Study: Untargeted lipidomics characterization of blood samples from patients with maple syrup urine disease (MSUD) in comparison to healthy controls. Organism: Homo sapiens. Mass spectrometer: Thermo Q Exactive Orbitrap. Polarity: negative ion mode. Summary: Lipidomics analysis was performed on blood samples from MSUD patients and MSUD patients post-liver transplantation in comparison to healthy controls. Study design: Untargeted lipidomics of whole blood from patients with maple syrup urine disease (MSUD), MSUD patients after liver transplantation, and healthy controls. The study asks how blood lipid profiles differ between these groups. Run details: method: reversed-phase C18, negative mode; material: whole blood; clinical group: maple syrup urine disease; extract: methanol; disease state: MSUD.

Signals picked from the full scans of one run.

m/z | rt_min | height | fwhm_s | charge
335.2233 | 1.03 | 1.8e4 | 11 | -
295.1088 | 1.03 | 1.0e4 | 5 | -
267.1352 | 1.03 | 8.9e3 | 12 | -
174.1127 | 1.03 | 8.6e3 | 17 | -
148.0757 | 1.03 | 7.9e3 | 31 | -
174.0764 | 1.03 | 7.5e3 | 4 | -
187.1081 | 1.03 | 7.3e3 | 3 | -
264.1717 | 1.03 | 7.3e3 | 4 | -
207.1246 | 1.03 | 7.3e3 | 3 | -
207.0882 | 1.03 | 6.8e3 | 3 | -
451.3067 | 1.04 | 1.8e4 | 5 | -
161.8931 | 1.04 | 7.3e3 | 5 | -
145.0607 | 1.04 | 6.7e3 | 3 | -
159.0139 | 1.05 | 1.6e4 | 52 | -
262.9552 | 1.05 | 8.0e3 | 9 | -
249.1496 | 1.06 | 7.9e3 | 5 | -
240.9683 | 1.06 | 6.2e3 | 3 | -
251.1150 | 1.06 | 6.0e3 | 4 | -
297.1244 | 1.07 | 8.7e3 | 5 | -
183.1383 | 1.07 | 8.4e3 | 36 | -
225.1147 | 1.07 | 7.9e3 | 12 | -
343.0372 | 1.08 | 1.1e4 | 29 | -
511.1830 | 1.09 | 1.6e4 | 15 | -
201.0212 | 1.09 | 1.5e4 | 9 | -
239.2015 | 1.09 | 8.4e3 | 10 | -
267.1716 | 1.09 | 7.8e3 | 13 | -
237.1495 | 1.09 | 5.5e3 | 5 | -
325.1848 | 1.10 | 8.1e3 | 2 | -
159.0765 | 1.10 | 7.0e3 | 3 | -
289.1298 | 1.10 | 7.0e3 | 10 | -
166.0500 | 1.10 | 7.4e3 | 10 | -
219.0071 | 1.10 | 7.2e3 | 5 | -
152.0343 | 1.10 | 6.3e3 | 11 | -
201.0174 | 1.11 | 8.9e3 | 40 | -
143.0200 | 1.11 | 6.7e3 | 12 | -
391.2858 | 1.12 | 8.4e4 | 4 | 1
282.2443 | 1.12 | 8.5e3 | 7 | -
238.1560 | 1.12 | 6.3e3 | 4 | -
317.1609 | 1.12 | 5.9e3 | 3 | -
295.1374 | 1.12 | 9.4e3 | 9 | -
181.0086 | 1.12 | 5.4e3 | 3 | -
178.0866 | 1.12 | 5.1e3 | 4 | -
341.1092 | 1.13 | 8.2e3 | 9 | -
260.9632 | 1.13 | 6.9e3 | 3 | -
238.9686 | 1.14 | 2.7e4 | 111 | -
476.9787 | 1.14 | 8.9e3 | 4 | -
273.0982 | 1.14 | 8.5e3 | 3 | -
253.1446 | 1.14 | 6.6e3 | 4 | -
469.0289 | 1.14 | 6.5e3 | 4 | -
221.9577 | 1.14 | 5.8e3 | 3 | -
178.0501 | 1.14 | 5.3e3 | 4 | -
267.1968 | 1.14 | 8.1e3 | 7 | -
320.1903 | 1.15 | 3.6e4 | 5 | 1
179.0705 | 1.15 | 6.3e3 | 4 | -
255.2440 | 1.15 | 6.0e3 | 6 | -
187.0091 | 1.16 | 3.0e4 | 105 | -
158.0894 | 1.16 | 7.7e3 | 3 | -
137.0232 | 1.16 | 6.7e3 | 10 | -
392.9769 | 1.16 | 1.5e4 | 5 | -
208.9498 | 1.16 | 1.2e4 | 61 | -
447.1342 | 1.16 | 9.9e3 | 35 | -
191.9831 | 1.18 | 2.3e4 | 85 | -
195.1020 | 1.18 | 8.2e3 | 6 | -
219.0071 | 1.18 | 7.7e3 | 6 | -
445.1866 | 1.18 | 6.7e3 | 8 | -
449.2548 | 1.19 | 3.0e4 | 4 | 1
201.0212 | 1.19 | 1.6e4 | 17 | -
260.9632 | 1.19 | 6.0e3 | 9 | -
462.9639 | 1.20 | 1.9e4 | 3 | -
418.9737 | 1.20 | 1.7e4 | 7 | -
271.9406 | 1.20 | 8.9e3 | 51 | -
259.1554 | 1.20 | 5.7e3 | 8 | -
236.9712 | 1.21 | 1.8e5 | 117 | -
255.2468 | 1.21 | 1.1e4 | 11 | -
262.0956 | 1.21 | 1.0e4 | 10 | -
240.9683 | 1.21 | 8.6e3 | 25 | -
205.1229 | 1.21 | 8.0e3 | 7 | -
315.1453 | 1.21 | 7.8e3 | 5 | -
295.2280 | 1.21 | 1.2e5 | 5 | 1
267.1141 | 1.21 | 1.0e5 | 7 | 1
306.2521 | 1.21 | 8.9e3 | 13 | -
337.2382 | 1.21 | 8.3e3 | 11 | -
277.1445 | 1.21 | 8.0e3 | 8 | -
331.1765 | 1.21 | 7.4e3 | 3 | -
297.1246 | 1.22 | 1.9e4 | 5 | -
214.1081 | 1.22 | 7.3e3 | 2 | -
346.1776 | 1.23 | 1.2e4 | 5 | -
593.1227 | 1.23 | 8.8e3 | 4 | -
270.1699 | 1.23 | 5.8e3 | 15 | -
200.0924 | 1.23 | 5.5e3 | 3 | -
143.9903 | 1.24 | 1.5e4 | 41 | -
525.1982 | 1.24 | 8.5e3 | 7 | -
278.2209 | 1.24 | 5.3e3 | 3 | -
481.2956 | 1.24 | 1.1e5 | 5 | 1
339.3269 | 1.24 | 7.2e3 | 5 | -
612.1477 | 1.24 | 7.2e3 | 6 | -
161.8931 | 1.25 | 6.8e3 | 7 | -
308.1617 | 1.25 | 6.5e3 | 7 | -
181.0610 | 1.25 | 5.4e3 | 4 | -
594.3415 | 1.25 | 1.2e4 | 5 | -
365.0318 | 1.25 | 1.2e4 | 62 | -
608.2397 | 1.25 | 9.5e3 | 4 | -
359.0150 | 1.25 | 7.5e3 | 7 | -
532.2682 | 1.25 | 6.3e3 | 2 | -
255.2218 | 1.26 | 1.1e4 | 3 | -
272.2313 | 1.26 | 1.0e4 | 10 | -
225.1147 | 1.26 | 8.5e3 | 21 | -
188.1285 | 1.26 | 7.2e3 | 9 | -
190.9853 | 1.26 | 6.7e3 | 3 | -
149.0458 | 1.26 | 6.7e3 | 6 | -
197.1540 | 1.27 | 1.3e4 | 15 | -
178.0502 | 1.27 | 6.1e3 | 7 | -
401.3024 | 1.27 | 9.7e4 | 4 | 1
583.2567 | 1.27 | 7.8e4 | 4 | 1
257.1758 | 1.27 | 5.6e4 | 86 | -
202.0287 | 1.27 | 3.2e4 | 2 | -
445.1867 | 1.27 | 7.0e3 | 9 | -
177.0396 | 1.27 | 5.6e3 | 5 | -
350.2105 | 1.28 | 5.2e4 | 4 | 1
283.1375 | 1.28 | 1.5e4 | 5 | -
325.1198 | 1.28 | 1.4e4 | 5 | -
492.2734 | 1.28 | 9.1e3 | 5 | -
219.0070 | 1.28 | 8.4e3 | 23 | -
267.1968 | 1.29 | 1.0e4 | 34 | -
253.1446 | 1.29 | 7.3e3 | 6 | -
367.3584 | 1.29 | 7.0e3 | 7 | -
426.0225 | 1.29 | 5.8e3 | 2 | -
255.2469 | 1.29 | 1.1e4 | 8 | -
313.1563 | 1.29 | 1.1e4 | 4 | -
179.0705 | 1.29 | 7.1e3 | 2 | -
438.2943 | 1.29 | 5.9e3 | 5 | -
287.1140 | 1.29 | 5.2e3 | 5 | -
241.0564 | 1.31 | 9.3e3 | 23 | -
490.2167 | 1.31 | 9.0e3 | 11 | -
293.1762 | 1.31 | 6.3e3 | 10 | -
233.1035 | 1.31 | 5.6e3 | 3 | -
327.2654 | 1.31 | 8.0e3 | 2 | -
286.1663 | 1.31 | 7.4e3 | 5 | -
398.9820 | 1.31 | 6.9e3 | 5 | -
255.2440 | 1.31 | 6.3e3 | 3 | -
341.1511 | 1.32 | 1.4e4 | 3 | -
258.1792 | 1.32 | 1.0e4 | 45 | -
255.1603 | 1.32 | 5.6e3 | 4 | -
255.1241 | 1.33 | 7.5e3 | 20 | -
284.1617 | 1.33 | 5.5e3 | 5 | -
190.9853 | 1.33 | 4.5e3 | 4 | -
232.9752 | 1.34 | 3.1e4 | 84 | -
376.9877 | 1.34 | 7.0e3 | 16 | -
301.1297 | 1.34 | 5.4e3 | 8 | -
608.2401 | 1.35 | 1.7e4 | 4 | -
243.1965 | 1.35 | 1.1e4 | 52 | -
166.0501 | 1.35 | 7.5e3 | 9 | -
162.9301 | 1.35 | 6.1e3 | 7 | -
267.1717 | 1.35 | 5.5e3 | 3 | -
231.1430 | 1.35 | 4.8e3 | 3 | -
439.3071 | 1.35 | 4.6e3 | 3 | -
469.0292 | 1.36 | 9.6e3 | 9 | -
239.9127 | 1.36 | 7.6e3 | 15 | -
251.2017 | 1.36 | 5.3e3 | 4 | -
162.0187 | 1.36 | 4.8e3 | 4 | -
202.0287 | 1.37 | 3.2e4 | 5 | -
429.1918 | 1.37 | 1.3e4 | 17 | -
339.2541 | 1.37 | 1.0e4 | 12 | -
181.0086 | 1.37 | 5.5e3 | 4 | -
137.0263 | 1.37 | 5.4e3 | 4 | -
147.0440 | 1.37 | 5.1e3 | 6 | -
329.2336 | 1.38 | 6.1e3 | 7 | -
489.2135 | 1.38 | 2.8e4 | 10 | -
237.9745 | 1.38 | 6.8e3 | 5 | -
187.0606 | 1.38 | 6.0e3 | 3 | -
612.1475 | 1.38 | 4.9e3 | 3 | -
534.9847 | 1.39 | 3.7e4 | 3 | -
506.9895 | 1.39 | 2.0e4 | 4 | -
432.1932 | 1.39 | 1.4e4 | 2 | -
442.9936 | 1.39 | 1.4e4 | 3 | -
392.9771 | 1.39 | 1.0e4 | 3 | -
299.0437 | 1.39 | 5.7e3 | 7 | -
197.0481 | 1.39 | 5.6e3 | 7 | -
399.2753 | 1.39 | 5.5e3 | 3 | -
429.2860 | 1.39 | 4.7e3 | 4 | -
177.9673 | 1.39 | 8.1e3 | 49 | -
248.5818 | 1.39 | 7.0e3 | 3 | -
137.0232 | 1.39 | 5.9e3 | 10 | -
191.1070 | 1.40 | 2.3e4 | 72 | -
297.1249 | 1.40 | 2.2e4 | 3 | -
255.2219 | 1.40 | 9.9e3 | 7 | -
130.0577 | 1.40 | 9.6e3 | 66 | -
195.1020 | 1.40 | 6.6e3 | 15 | -
234.1246 | 1.40 | 5.6e3 | 7 | -
235.1338 | 1.40 | 5.2e3 | 4 | -
292.0254 | 1.41 | 7.7e3 | 22 | -
221.9577 | 1.41 | 6.8e3 | 8 | -
213.1242 | 1.41 | 6.5e3 | 2 | -
259.1553 | 1.41 | 5.9e3 | 4 | -
281.2409 | 1.41 | 1.3e4 | 6 | -
465.2860 | 1.41 | 9.0e3 | 3 | -
1208.2993 | 1.41 | 8.6e3 | 2 | -
225.1357 | 1.41 | 5.6e3 | 4 | -
307.1587 | 1.42 | 4.3e4 | 3 | 1
403.0003 | 1.42 | 6.8e3 | 7 | -
251.2016 | 1.42 | 6.4e3 | 5 | -
153.0547 | 1.42 | 5.8e3 | 5 | -
618.3418 | 1.43 | 1.2e4 | 4 | -
246.9812 | 1.43 | 8.1e3 | 32 | -
165.0548 | 1.43 | 6.3e3 | 2 | -
542.2888 | 1.43 | 6.2e3 | 2 | -
269.1036 | 1.43 | 6.2e3 | 9 | -
285.0264 | 1.43 | 5.7e3 | 6 | -
294.2156 | 1.43 | 1.6e4 | 7 | -
361.0109 | 1.43 | 8.3e3 | 17 | -
204.9399 | 1.43 | 7.5e3 | 3 | -
516.2732 | 1.44 | 3.0e4 | 4 | 1
331.1765 | 1.44 | 6.9e3 | 12 | -
429.3010 | 1.45 | 1.4e4 | 3 | -
272.2314 | 1.45 | 1.1e4 | 9 | -
350.1257 | 1.45 | 9.9e3 | 3 | -
329.1609 | 1.45 | 7.6e3 | 20 | -
199.1082 | 1.45 | 6.7e3 | 3 | -
271.1917 | 1.45 | 6.5e3 | 3 | -
236.9769 | 1.46 | 3.8e4 | 99 | -
505.1765 | 1.46 | 1.3e4 | 3 | -
503.1146 | 1.46 | 8.6e3 | 2 | -
205.1229 | 1.46 | 8.1e3 | 16 | -
140.0340 | 1.46 | 7.9e3 | 11 | -
177.0912 | 1.46 | 6.8e3 | 9 | -
288.1820 | 1.46 | 6.7e3 | 6 | -
476.1927 | 1.46 | 6.1e3 | 3 | -
231.1429 | 1.46 | 6.1e3 | 5 | -
236.1040 | 1.46 | 5.6e3 | 3 | -
178.0501 | 1.46 | 5.2e3 | 5 | -
421.1556 | 1.47 | 1.5e5 | 4 | 1
431.1841 | 1.47 | 1.4e5 | 4 | -
448.1745 | 1.47 | 1.3e5 | 4 | 1
355.1682 | 1.47 | 5.6e4 | 4 | 1
385.1788 | 1.47 | 5.4e4 | 4 | 1
485.1041 | 1.47 | 2.2e4 | 4 | 1
475.2096 | 1.47 | 9.3e3 | 2 | -
182.9205 | 1.47 | 9.2e3 | 34 | -
363.2543 | 1.47 | 8.8e3 | 13 | -
811.5323 | 1.47 | 7.7e3 | 7 | -
398.9821 | 1.47 | 7.7e3 | 6 | -
234.1579 | 1.47 | 6.7e3 | 5 | -
315.1454 | 1.47 | 5.3e3 | 3 | -
253.1445 | 1.48 | 9.5e3 | 30 | -
367.3584 | 1.48 | 7.9e3 | 5 | -
283.1917 | 1.48 | 7.7e3 | 30 | -
283.1553 | 1.48 | 6.5e3 | 5 | -
261.1348 | 1.48 | 6.3e3 | 7 | -
357.2286 | 1.48 | 6.2e3 | 3 | -
239.9126 | 1.48 | 6.1e3 | 5 | -
283.2807 | 1.48 | 5.9e3 | 5 | -
293.2125 | 1.49 | 7.2e4 | 10 | -
317.2123 | 1.49 | 3.1e4 | 3 | -
525.6653 | 1.49 | 1.6e4 | 3 | -
255.2467 | 1.49 | 1.1e4 | 8 | -
152.0818 | 1.49 | 5.8e3 | 6 | -
221.1544 | 1.50 | 6.3e3 | 5 | -
186.1209 | 1.50 | 6.2e3 | 4 | -
271.1554 | 1.50 | 5.9e3 | 2 | -
432.1918 | 1.50 | 5.7e4 | 4 | 1
379.1563 | 1.50 | 2.0e4 | 4 | -
337.1332 | 1.50 | 1.8e4 | 3 | -
179.7479 | 1.50 | 8.0e3 | 3 | -
494.2893 | 1.51 | 1.2e4 | 4 | -
360.1931 | 1.51 | 9.4e3 | 3 | -
382.1308 | 1.51 | 9.3e3 | 3 | -
255.1602 | 1.51 | 7.1e3 | 5 | -
158.0893 | 1.51 | 7.0e3 | 7 | -
459.2029 | 1.52 | 8.2e4 | 7 | 1
316.9790 | 1.52 | 1.5e4 | 65 | -
171.0140 | 1.52 | 7.8e3 | 11 | -
156.1019 | 1.52 | 6.3e3 | 5 | -
303.1450 | 1.52 | 5.1e3 | 4 | -
513.6654 | 1.53 | 3.1e4 | 3 | 2
513.1223 | 1.53 | 1.4e4 | 9 | -
199.1446 | 1.53 | 8.8e3 | 10 | -
219.0507 | 1.53 | 7.3e3 | 21 | -
283.2480 | 1.53 | 6.4e3 | 19 | -
235.9785 | 1.53 | 3.0e4 | 116 | -
223.1700 | 1.53 | 2.3e4 | 3 | -
343.2281 | 1.53 | 1.9e4 | 4 | -
451.1709 | 1.53 | 9.6e3 | 5 | -
283.1665 | 1.53 | 8.8e3 | 5 | -
161.0809 | 1.53 | 7.1e3 | 6 | -
483.3331 | 1.53 | 6.6e3 | 2 | -
327.2178 | 1.53 | 6.3e3 | 12 | -
142.0861 | 1.53 | 6.1e3 | 4 | -
225.1491 | 1.54 | 1.3e4 | 55 | -
321.2436 | 1.54 | 8.5e3 | 2 | -
275.1506 | 1.54 | 7.5e3 | 2 | -
238.1195 | 1.54 | 6.3e3 | 4 | -
267.1717 | 1.54 | 5.2e3 | 3 | -
166.0500 | 1.55 | 6.5e3 | 10 | -
137.0231 | 1.55 | 6.0e3 | 4 | -
287.1867 | 1.55 | 5.3e3 | 3 | -
146.0447 | 1.55 | 5.2e3 | 5 | -
313.1561 | 1.55 | 1.8e4 | 3 | -
432.8679 | 1.55 | 8.7e3 | 6 | -
134.8636 | 1.55 | 8.6e3 | 20 | -
426.0225 | 1.55 | 4.6e3 | 3 | -
507.3205 | 1.56 | 1.9e4 | 2 | -
211.1699 | 1.56 | 1.3e4 | 6 | -
488.8953 | 1.56 | 1.0e4 | 5 | -
287.1140 | 1.56 | 7.1e3 | 4 | -
283.2574 | 1.57 | 1.6e4 | 3 | -
659.1429 | 1.57 | 1.3e4 | 2 | -
301.1294 | 1.57 | 7.7e3 | 16 | -
364.2262 | 1.57 | 3.1e4 | 5 | 1
201.0210 | 1.57 | 1.4e4 | 6 | -
341.2700 | 1.57 | 1.3e4 | 19 | -
197.0481 | 1.57 | 5.5e3 | 3 | -
563.0161 | 1.58 | 1.1e4 | 2 | -
261.1345 | 1.58 | 5.9e3 | 4 | -
1447.2310 | 1.59 | 1.5e4 | 4 | -
1240.3385 | 1.59 | 8.1e3 | 2 | -
180.0657 | 1.59 | 8.0e3 | 10 | -
339.3271 | 1.59 | 7.5e3 | 8 | -
146.0811 | 1.59 | 7.2e3 | 4 | -
174.0011 | 1.59 | 7.0e3 | 9 | -
331.1403 | 1.59 | 6.6e3 | 7 | -
1085.1712 | 1.59 | 1.4e4 | 3 | -
1447.3970 | 1.59 | 1.4e4 | 3 | -
255.2218 | 1.59 | 1.3e4 | 13 | -
1085.2956 | 1.59 | 1.1e4 | 2 | -
161.0809 | 1.59 | 7.3e3 | 4 | -
811.5333 | 1.60 | 8.3e3 | 7 | -
427.3067 | 1.60 | 7.6e3 | 3 | -
277.1844 | 1.61 | 6.3e4 | 17 | -
323.1687 | 1.61 | 4.6e4 | 11 | -
419.2805 | 1.61 | 3.7e4 | 3 | 1
438.2945 | 1.61 | 9.6e3 | 21 | -
651.5208 | 1.61 | 7.7e3 | 7 | -
287.9944 | 1.61 | 7.4e3 | 5 | -
431.3014 | 1.61 | 6.3e3 | 3 | -
331.1764 | 1.61 | 5.8e3 | 6 | -
218.0059 | 1.62 | 4.2e4 | 123 | -
348.2217 | 1.62 | 3.6e4 | 3 | -
627.1603 | 1.62 | 2.0e4 | 2 | -
257.2123 | 1.62 | 1.5e4 | 9 | -
195.1384 | 1.62 | 1.0e4 | 70 | -
194.0815 | 1.62 | 6.4e3 | 8 | -
401.2544 | 1.62 | 6.3e3 | 5 | -
282.2441 | 1.62 | 6.3e3 | 6 | -
623.1649 | 1.63 | 4.3e4 | 4 | 1
299.0441 | 1.63 | 7.1e3 | 4 | -
428.8738 | 1.64 | 2.5e4 | 9 | -
516.2732 | 1.64 | 2.4e4 | 3 | -
324.1722 | 1.64 | 1.0e4 | 8 | -
653.5359 | 1.64 | 8.1e3 | 4 | -
316.9075 | 1.64 | 7.6e3 | 3 | -
529.7299 | 1.65 | 1.2e4 | 2 | -
315.0754 | 1.65 | 1.0e4 | 11 | -
318.9049 | 1.65 | 9.8e3 | 12 | -
490.8922 | 1.65 | 8.9e3 | 5 | -
251.2015 | 1.65 | 8.7e3 | 10 | -
398.9819 | 1.65 | 8.0e3 | 5 | -
486.8977 | 1.65 | 7.2e3 | 2 | -
313.0786 | 1.66 | 8.4e4 | 12 | -
283.2282 | 1.66 | 2.8e4 | 21 | -
430.8708 | 1.66 | 2.2e4 | 7 | -
180.9226 | 1.66 | 1.6e4 | 82 | -
501.6654 | 1.66 | 1.6e4 | 2 | -
201.0613 | 1.66 | 1.5e4 | 79 | -
278.1877 | 1.66 | 1.0e4 | 20 | -
488.8952 | 1.66 | 9.0e3 | 8 | -
142.9429 | 1.66 | 7.4e3 | 5 | -
289.1294 | 1.66 | 6.6e3 | 17 | -
345.2437 | 1.67 | 2.9e4 | 4 | -
317.2120 | 1.67 | 2.0e4 | 3 | -
174.9331 | 1.67 | 1.9e4 | 36 | -
426.8767 | 1.67 | 1.8e4 | 6 | -
314.0781 | 1.67 | 1.7e4 | 12 | -
485.2112 | 1.67 | 1.7e4 | 2 | -
255.1239 | 1.67 | 8.9e3 | 26 | -
432.8677 | 1.67 | 7.7e3 | 7 | -
205.1228 | 1.67 | 7.5e3 | 5 | -
141.0544 | 1.67 | 6.9e3 | 2 | -
568.2683 | 1.68 | 6.2e4 | 3 | 1
296.2312 | 1.68 | 2.7e4 | 8 | -
478.2941 | 1.68 | 1.9e4 | 3 | -
390.2948 | 1.68 | 1.8e4 | 97 | -
367.2131 | 1.68 | 1.7e4 | 4 | -
447.1343 | 1.68 | 1.0e4 | 10 | -
143.0199 | 1.68 | 9.5e3 | 37 | -
283.1190 | 1.68 | 9.3e3 | 8 | -
239.9127 | 1.68 | 8.5e3 | 11 | -
359.0150 | 1.68 | 8.2e3 | 29 | -
128.0703 | 1.68 | 7.8e3 | 4 | -
399.2754 | 1.68 | 7.7e3 | 7 | -
152.0342 | 1.68 | 7.3e3 | 30 | -
241.0563 | 1.68 | 6.9e3 | 8 | -
492.2197 | 1.69 | 2.8e4 | 3 | 2
142.9237 | 1.69 | 2.4e4 | 52 | -
351.2545 | 1.69 | 6.7e3 | 10 | -
393.1720 | 1.69 | 7.6e4 | 4 | 1
520.2680 | 1.69 | 5.9e4 | 3 | 1
183.0117 | 1.69 | 4.5e4 | 5 | -
238.9125 | 1.69 | 4.4e4 | 70 | -
162.0619 | 1.69 | 4.0e4 | 5 | -
365.2697 | 1.69 | 2.6e4 | 3 | -
